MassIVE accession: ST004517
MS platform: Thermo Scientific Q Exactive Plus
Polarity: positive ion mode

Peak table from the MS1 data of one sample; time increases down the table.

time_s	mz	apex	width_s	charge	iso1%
764	453.1664	7.4e5	8	1	30
764	478.3287	7.2e5	4	-	-
764	500.3424	6.9e5	5	-	-
764	895.4097	6.7e5	4	2	97
764	130.5215	5.3e5	23	-	-
765	89.5066	4.1e6	42	-	-
765	372.3103	1.4e6	2	-	-
765	829.3710	9.3e5	5	2	92
765	90.5067	7.5e5	64	-	-
765	880.3867	7.0e5	4	2	75
765	456.3159	7.0e5	3	-	-
765	152.9947	6.0e5	60	-	-
766	440.2846	2.1e6	6	1	24
766	468.2793	1.7e6	4	1	24
766	417.3355	1.0e6	3	-	-
766	807.3583	7.9e5	3	2	76
766	785.3450	6.8e5	5	2	82
766	814.3470	5.7e5	5	2	81
766	183.0802	5.5e5	2	-	-
766	399.3251	5.2e5	2	-	-
767	84.0809	1.6e6	512	-	-
767	763.3318	1.0e6	3	2	70
767	448.2505	9.4e5	3	-	-
767	415.3199	7.3e5	4	-	-
767	770.3210	5.3e5	4	2	74
767	719.3056	8.3e5	4	2	63
767	466.3517	8.1e5	4	1	37
767	741.3189	7.0e5	3	2	88
767	760.1858	6.7e5	2	-	-
767	431.3151	6.5e5	5	-	-
767	743.1592	6.0e5	2	-	-
768	297.2420	2.8e6	3	1	19
768	409.3417	2.0e6	3	-	-
768	716.5081	1.8e6	3	1	45
768	315.2526	1.8e6	3	1	20
768	279.2315	1.4e6	4	1	22
768	97.9686	7.4e5	53	-	-
768	610.4258	6.4e5	4	2	60
768	446.2529	6.4e5	10	1	30
768	332.2789	6.3e5	3	-	-
768	632.4385	5.9e5	4	2	63
768	369.1716	5.4e5	3	-	-
769	286.3101	1.1e6	5	1	18
769	588.4123	5.9e5	5	2	59
769	697.2932	5.3e5	5	2	73
769	586.4150	5.2e5	5	1	37
770	566.3996	7.9e5	5	2	66
771	314.3049	7.1e5	4	-	-
771	804.2123	5.7e5	3	-	-
771	542.3888	4.1e6	5	1	29
771	373.2734	2.5e6	3	1	23
771	614.4464	2.0e6	6	1	31
771	851.3962	1.8e6	3	1	57
771	522.3733	1.0e6	5	2	52
771	355.2627	8.2e5	3	-	-
771	462.2664	7.6e5	2	-	-
771	525.3625	7.0e5	5	-	-
772	500.3602	1.2e6	5	2	50
772	478.3471	1.1e6	5	2	48
773	454.3004	4.7e6	4	1	21
773	112.0178	3.3e6	66	-	-
773	109.0223	1.9e6	42	1	12
773	398.3260	1.7e6	3	1	28
773	138.9951	1.1e6	50	-	-
773	456.3340	1.1e6	5	2	57
773	440.2759	1.0e6	3	-	-
774	139.9877	2.4e6	35	-	-
774	97.5143	1.6e6	61	1	8
774	99.0135	1.6e6	39	-	-
774	415.3199	9.7e5	4	1	32
774	141.9832	9.3e5	69	-	-
774	434.3211	8.9e5	5	2	52
774	98.0135	7.8e5	43	-	-
774	572.3996	6.1e5	6	-	-
774	244.2269	3.7e6	3	1	16
774	144.9820	3.1e6	30	-	-
774	526.3573	1.4e6	5	1	31
774	200.9954	1.2e6	16	-	-
774	184.9854	9.6e5	15	-	-
774	109.5215	8.9e5	23	-	-
774	223.9882	8.3e5	41	-	-
774	111.5217	6.6e5	70	-	-
775	470.3255	3.1e6	3	1	34
775	762.5556	6.8e5	5	1	34
776	141.9584	2.1e6	43	-	-
776	227.2004	1.9e6	3	-	-
776	163.9904	1.4e6	57	-	-
776	159.9690	8.9e5	15	-	-
776	468.3313	5.7e5	2	-	-
778	385.3420	3.6e6	3	1	24
778	316.3208	1.6e6	6	-	-
778	193.1748	1.3e6	3	-	-
778	346.3313	1.2e6	5	1	22
778	551.3760	6.9e5	4	2	52
778	718.5296	6.4e5	6	-	-
778	256.2997	5.9e5	10	1	22
778	484.2662	5.8e5	3	-	-
778	529.3629	6.1e5	6	2	60
779	631.1415	2.5e6	2	1	40
779	424.3412	2.5e6	3	1	30
779	330.3364	2.5e6	4	1	23
779	440.2763	2.4e6	4	-	-
779	626.1855	2.0e6	2	-	-
779	609.1586	1.5e6	3	-	-
779	507.3501	5.3e5	5	-	-
780	488.2449	4.5e6	5	1	28
780	749.5702	3.7e6	2	1	59
780	616.4050	3.2e6	2	2	79
780	398.3045	3.1e6	3	1	30
780	91.0540	2.7e6	3	-	-
780	321.2572	2.5e6	3	1	20
780	87.5097	2.1e6	2	-	-
780	243.2105	2.0e6	3	-	-
780	1008.6973	1.9e6	2	2	142
780	657.4774	1.8e6	6	1	35
780	215.1792	1.8e6	2	-	-
780	229.1948	1.7e6	3	-	-
780	118.0649	1.7e6	3	-	-
780	189.1634	1.7e6	3	-	-
780	600.3941	1.6e6	4	1	27
780	181.1220	1.6e6	3	-	-
780	688.4827	1.6e6	8	1	34
780	247.1291	1.6e6	5	2	33
780	195.1377	1.5e6	3	-	-
780	105.0696	1.5e6	2	-	-
780	679.4590	1.5e6	4	1	38
780	119.0852	1.5e6	3	-	-
780	607.3996	1.5e6	3	2	120
780	175.1478	1.5e6	4	-	-
780	161.1322	1.4e6	3	-	-
780	275.2000	1.4e6	3	-	-
780	107.0852	1.4e6	3	-	-
780	135.1165	1.3e6	3	-	-
780	95.0855	1.3e6	2	-	-
780	147.1164	1.3e6	2	-	-
780	89.3182	1.2e6	3	-	-
780	839.5113	1.1e6	4	1	50
780	812.0535	1.1e6	2	-	-
780	133.1008	1.1e6	2	-	-
780	149.1321	1.1e6	3	-	-
780	93.0698	1.1e6	2	-	-
780	121.1008	1.0e6	3	-	-
780	203.1791	1.0e6	4	-	-
780	447.2179	8.8e5	5	1	31
780	221.1534	8.6e5	3	-	-
780	434.3254	8.6e5	3	-	-
780	415.2813	8.5e5	5	-	-
780	247.1688	8.5e5	2	-	-
780	637.9190	8.4e5	2	-	-
780	393.2986	8.2e5	2	-	-
780	81.0701	8.1e5	2	-	-
780	201.1632	7.8e5	3	-	-
780	824.0437	7.8e5	2	-	-
780	289.2158	7.6e5	2	-	-
780	382.0871	7.3e5	2	-	-
780	109.1010	7.3e5	4	-	-
780	257.2258	7.2e5	2	-	-
780	485.3365	7.2e5	5	2	46
780	392.3155	6.9e5	2	-	-
780	244.6263	6.2e5	5	-	-
780	83.0858	6.1e5	3	-	-
780	1199.8655	5.8e5	3	-	-
780	207.1377	5.4e5	2	-	-
780	249.1845	5.4e5	4	-	-
780	450.3569	5.3e5	5	-	-
781	466.3518	1.9e6	3	1	40
781	540.3724	1.5e6	5	1	27
781	569.3884	1.5e6	6	1	37
781	614.4099	1.4e6	4	1	40
781	591.3703	1.1e6	5	1	21
781	834.5799	7.3e5	3	-	-
781	463.3234	6.1e5	5	-	-
781	317.2682	5.6e5	7	-	-
781	683.4729	5.6e5	3	2	73
781	315.2522	5.5e5	3	-	-
781	419.3512	4.5e6	3	1	30
781	829.6534	3.6e6	3	-	-
781	401.3407	3.4e6	3	1	30
781	383.3305	2.1e6	4	1	27
781	459.3438	1.3e6	2	-	-
781	462.2665	6.2e5	4	-	-
782	416.3546	1.8e6	3	-	-
782	526.3211	1.7e6	4	1	25
782	286.3100	7.6e5	6	-	-
782	639.4463	6.4e5	3	-	-
782	390.3360	5.4e5	2	-	-
783	462.3416	1.4e6	3	-	-
783	617.4334	7.8e5	5	2	76
784	314.3049	4.1e6	3	1	19
784	498.3263	3.2e6	5	1	28
784	595.4205	8.8e5	5	2	58
784	207.0174	5.5e5	58	-	-
785	411.3574	3.0e6	3	1	25
785	99.0136	1.2e6	24	-	-
785	299.2577	1.1e6	2	-	-
785	339.2508	9.7e5	3	-	-
785	573.4073	8.1e5	5	2	56
785	281.2472	7.2e5	5	-	-
785	551.3939	1.0e6	5	2	59
785	322.2584	9.9e5	3	-	-
785	498.3626	9.1e5	3	-	-
785	356.3518	8.6e5	4	-	-
785	199.1688	7.1e5	4	-	-
785	305.2319	6.3e5	2	-	-
785	542.3887	5.7e5	3	-	-
786	807.5725	3.8e6	4	1	58
786	410.3257	3.3e6	3	1	24
786	355.2626	2.7e6	3	1	26
786	408.3101	2.6e6	3	1	25
786	366.2844	2.3e6	3	1	17
786	454.3364	2.0e6	3	-	-
786	415.2815	1.3e6	3	-	-
786	328.3205	9.2e5	3	-	-
786	839.5097	8.9e5	3	-	-
786	349.2579	7.2e5	3	-	-
786	531.2718	5.9e5	4	-	-
786	472.3412	5.7e5	3	-	-
787	284.2944	1.4e6	5	1	16
787	529.3807	1.2e6	5	2	53
788	507.3677	1.3e6	6	2	54
789	485.3547	1.2e6	5	2	56
789	417.2952	4.1e6	3	1	24
789	354.2846	4.0e6	5	1	17
789	600.4307	3.3e6	5	1	33
789	672.4880	1.7e6	6	1	34
789	463.3418	1.4e6	6	2	54
789	437.1928	8.5e5	4	1	25
789	394.2771	8.1e5	3	-	-
789	399.3576	6.9e5	3	-	-
790	205.0170	1.2e6	28	1	7
790	441.3286	9.1e5	5	2	52
790	184.9854	8.9e5	53	-	-
790	630.4414	5.8e5	6	1	27
790	325.2370	5.8e5	3	-	-
791	584.3994	1.3e6	6	1	30
792	297.2324	4.5e6	3	1	21
792	401.3412	2.8e6	4	1	31
792	383.3304	4.2e6	4	1	30
792	426.3572	3.3e6	4	1	27
792	311.1672	9.4e5	3	-	-
792	466.3520	6.9e5	4	1	31
792	558.3841	6.3e5	4	2	51
793	415.3202	3.5e6	3	1	29
793	146.9802	1.5e6	145	-	-
793	397.3098	1.1e6	3	1	30
793	536.3706	7.7e5	4	2	46
794	746.5246	8.2e5	11	1	39
794	514.3580	7.8e5	5	2	48
794	658.4364	6.2e5	13	1	36
795	279.2317	2.3e6	4	1	18
795	272.2218	7.3e5	5	-	-
795	492.3447	5.9e5	6	2	57
796	457.3671	2.1e6	3	1	30
796	276.1593	8.6e5	2	-	-
796	291.1952	8.6e5	3	-	-
796	439.3567	7.0e5	3	-	-
796	394.2795	5.9e5	3	-	-
796	438.3059	5.3e5	3	-	-
796	584.3625	1.1e6	4	1	33
796	470.3319	7.0e5	5	2	43
796	672.4519	5.7e5	10	1	42
797	556.4033	1.2e6	6	1	28
797	200.9955	8.1e5	32	-	-
797	598.4151	6.7e5	6	1	34
798	454.2922	4.6e6	3	1	21
798	732.5455	4.3e6	7	1	41
798	110.5216	1.5e6	6	-	-
798	715.5192	7.9e5	7	1	41
798	627.4309	7.1e5	6	1	36
798	624.4419	5.6e5	6	2	66
799	512.3784	1.8e6	5	1	31
799	196.1514	1.3e6	3	-	-
799	237.2212	1.2e6	2	-	-
799	368.1880	8.2e5	2	-	-
800	556.3686	3.1e6	6	1	27
800	334.2737	7.5e5	3	-	-
800	602.4287	7.3e5	6	2	66
800	468.3525	3.4e6	4	1	27
800	496.3390	2.2e6	3	1	28
800	410.3107	1.1e6	2	-	-
800	454.3369	7.9e5	2	-	-
800	322.2585	7.3e5	3	-	-
801	643.1412	3.0e6	2	1	36
801	621.1592	2.1e6	2	1	36
801	366.2847	1.1e6	3	-	-
801	580.4155	1.0e6	6	2	57
801	429.2818	9.8e5	3	-	-
801	498.2819	5.3e5	3	-	-
801	407.3000	5.3e5	2	-	-
802	380.3002	4.0e6	3	1	20
802	385.2556	1.1e6	3	-	-
802	363.2737	1.1e6	3	-	-
802	558.4023	1.0e6	5	2	62
802	336.2741	7.4e5	4	-	-
802	687.1675	6.9e5	2	-	-
802	454.3886	5.8e5	3	-	-
802	213.1845	5.3e5	3	-	-
802	319.2477	5.2e5	4	-	-
803	536.3889	1.2e6	6	2	56
803	341.2297	6.1e5	4	-	-
803	358.3677	5.3e5	5	-	-
804	110.5216	1.2e6	15	-	-
804	297.2423	8.0e5	4	-	-
804	431.3112	3.2e6	4	1	24
804	514.3759	1.2e6	6	2	52
804	413.3735	8.1e5	2	-	-
804	471.3394	6.8e5	3	-	-
805	570.3842	3.2e6	5	1	28
805	492.3629	1.3e6	6	2	51
805	449.3265	1.2e6	4	2	44
806	658.4728	2.0e6	6	1	38
806	311.1639	7.6e5	3	-	-
807	427.3137	2.2e6	3	2	44
807	357.0567	1.8e6	3	2	34
807	599.1154	1.7e6	3	1	34
807	336.5434	1.6e6	3	2	46
807	642.4417	1.4e6	5	1	31
807	470.3499	1.3e6	6	2	51
807	730.5300	1.1e6	7	1	42
807	577.1335	8.9e5	3	-	-
807	565.3918	6.2e5	6	2	53
808	792.5665	1.2e6	3	1	38
808	448.3370	9.0e5	6	2	58
808	405.3007	8.9e5	3	-	-
808	378.5702	7.0e5	3	2	43
808	450.2038	3.1e6	3	-	-
808	433.1773	1.9e6	3	-	-
808	235.1692	1.9e6	3	-	-
808	271.2267	9.1e5	3	-	-
808	674.4681	5.3e5	4	-	-
808	543.3770	5.3e5	5	2	76
809	327.2140	3.5e6	3	1	19
809	748.5404	2.6e6	3	1	43
809	428.3730	2.5e6	4	1	28
809	249.1848	1.9e6	3	-	-
809	305.2321	1.3e6	3	-	-
809	630.4417	9.2e5	4	-	-
809	287.2215	8.3e5	3	-	-
810	542.3888	3.2e6	4	1	26
810	586.4154	2.0e6	3	-	-
810	349.2582	1.6e6	3	-	-
810	642.4050	8.4e5	5	1	42
810	804.5661	8.2e5	10	1	38
810	521.3651	7.8e5	6	2	59
810	438.2968	7.7e5	3	-	-
810	716.4783	6.8e5	6	1	40
811	415.2661	2.1e6	4	1	21
811	459.2922	8.6e5	4	-	-
811	393.2842	6.5e5	4	-	-
811	643.4627	6.1e5	3	-	-
811	414.2270	5.8e5	3	-	-
812	614.4462	7.2e5	3	-	-
812	499.3518	5.7e5	5	2	69
812	621.4173	1.5e6	3	-	-
812	570.4202	1.4e6	3	-	-
812	599.4356	1.3e6	3	-	-
812	477.3394	8.1e5	5	2	54
813	555.4095	2.5e6	3	-	-
813	577.3913	2.5e6	3	1	30
813	500.3595	1.2e6	3	-	-
813	675.4763	5.6e5	8	2	82
814	533.3648	4.6e6	4	1	24
814	511.3833	4.3e6	3	1	25
814	614.4098	3.4e6	5	1	33
814	478.3473	1.6e6	4	2	57
814	424.3250	8.3e5	4	-	-
814	653.4625	8.0e5	5	2	58
814	656.4580	6.1e5	5	1	44
815	263.2367	3.1e6	4	-	-
815	526.3939	1.9e6	4	1	27
815	151.0962	4.7e6	3	-	-
815	456.3338	3.5e6	3	2	69
815	482.3683	2.9e6	3	1	35
815	330.2633	2.2e6	5	-	-
815	89.0599	1.7e6	4	-	-
815	89.0583	1.5e6	3	-	-
815	468.3882	1.5e6	2	-	-
815	387.2840	1.3e6	5	2	39
815	85.1000	1.3e6	3	-	-
815	353.1769	1.2e6	4	-	-
815	85.1015	1.1e6	6	-	-
815	631.4500	9.7e5	6	2	77
815	685.4711	9.7e5	5	1	34
815	247.2265	9.5e5	2	-	-
815	707.4530	9.4e5	4	1	31
815	385.2550	7.9e5	2	-	-
815	363.2738	7.5e5	2	-	-
815	269.2085	7.3e5	4	-	-
815	97.4248	5.7e5	6	-	-
815	708.5170	5.2e5	5	2	71
816	424.3622	2.3e6	3	-	-
816	195.1223	1.5e6	3	-	-
816	239.1485	1.2e6	5	-	-
816	795.5431	1.2e6	5	1	43
816	609.4361	1.1e6	5	2	90
816	380.3357	1.0e6	4	-	-
816	773.5602	8.4e5	6	1	49
816	719.5324	6.1e5	2	-	-
816	395.7976	5.4e5	7	-	-
816	295.2265	5.3e5	6	-	-
